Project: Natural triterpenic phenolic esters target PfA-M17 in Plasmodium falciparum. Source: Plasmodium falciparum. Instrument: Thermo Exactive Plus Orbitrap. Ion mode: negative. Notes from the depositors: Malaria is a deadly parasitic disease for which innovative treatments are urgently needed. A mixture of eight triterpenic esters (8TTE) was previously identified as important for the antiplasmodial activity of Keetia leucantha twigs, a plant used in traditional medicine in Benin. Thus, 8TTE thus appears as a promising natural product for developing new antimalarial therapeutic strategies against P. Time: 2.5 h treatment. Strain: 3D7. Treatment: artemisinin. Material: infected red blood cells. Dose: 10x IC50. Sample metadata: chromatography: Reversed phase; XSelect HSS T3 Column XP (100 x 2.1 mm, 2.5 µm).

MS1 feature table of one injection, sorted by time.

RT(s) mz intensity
837 173.004 3.9e5
837 268.227 3.8e5
837 145.086 3.5e5
838 155.071 3.0e6
838 232.045 3.6e5
839 217.015 3.5e5
839 115.039 7.9e5
839 348.971 7.6e5
839 141.055 4.5e5
839 129.019 3.9e5
840 154.998 1.5e6
840 200.952 1.0e6
840 140.966 3.8e5
840 624.849 3.7e5
841 448.886 2.5e6
841 111.008 2.2e6
841 270.975 1.5e6
841 174.972 6.4e5
841 196.922 4.7e5
842 174.932 3.5e5
842 192.022 3.3e6
843 302.232 4.1e6
843 156.074 1.2e6
843 203.055 8.3e5
843 174.972 4.6e5
843 174.979 3.7e5
843 246.060 2.0e6
844 192.022 3.2e6
844 141.055 1.9e6
844 347.169 1.6e6
844 202.107 8.0e5
845 246.060 3.1e6
845 205.034 1.4e6
845 129.091 4.5e5
846 171.066 3.9e6
846 200.952 1.0e6
846 406.243 5.9e5
847 158.118 2.5e6
849 131.071 3.9e6
849 298.068 2.0e6
849 264.941 4.8e5
849 156.066 4.4e5
850 175.096 4.0e6
850 166.974 1.6e6
850 260.149 1.5e6
850 200.985 6.0e5
850 244.190 5.7e5
850 342.937 4.6e5
850 474.031 4.1e5
850 200.128 7.8e5
851 246.170 9.8e5
851 189.076 7.3e5
851 268.190 1.6e6
851 230.175 1.1e6
853 256.191 3.8e5
853 245.138 3.7e5
855 237.160 3.5e5
855 161.081 3.5e6
855 276.987 2.3e6
855 143.071 2.1e6
855 196.937 1.5e6
855 272.222 1.2e6
855 232.118 5.9e5
855 200.164 5.5e5
855 163.039 5.1e5
855 276.197 4.7e5
855 256.958 4.3e5
856 426.020 1.8e6
856 601.983 4.4e5
856 142.087 4.2e5
856 304.175 2.9e6
856 332.206 5.2e5
857 219.086 4.4e5
858 174.952 1.4e6
859 146.089 3.8e6
859 156.074 2.9e6
859 175.060 3.9e5
859 390.248 3.7e5
859 143.034 1.9e6
859 203.091 5.9e5
859 319.175 4.6e5
860 157.086 3.1e6
860 378.248 7.6e5
860 291.180 4.7e5
861 155.067 1.2e6
862 314.196 5.9e5
862 215.175 4.6e5
862 501.425 4.4e5
863 156.102 3.1e6
863 182.987 3.0e6
863 217.088 7.4e5
863 212.128 7.0e5
863 331.175 5.7e5
863 329.159 7.3e5
863 174.959 7.2e5
863 400.232 6.0e5
864 384.237 8.4e5
864 237.073 4.4e5
865 388.232 1.8e6
865 511.409 1.4e6
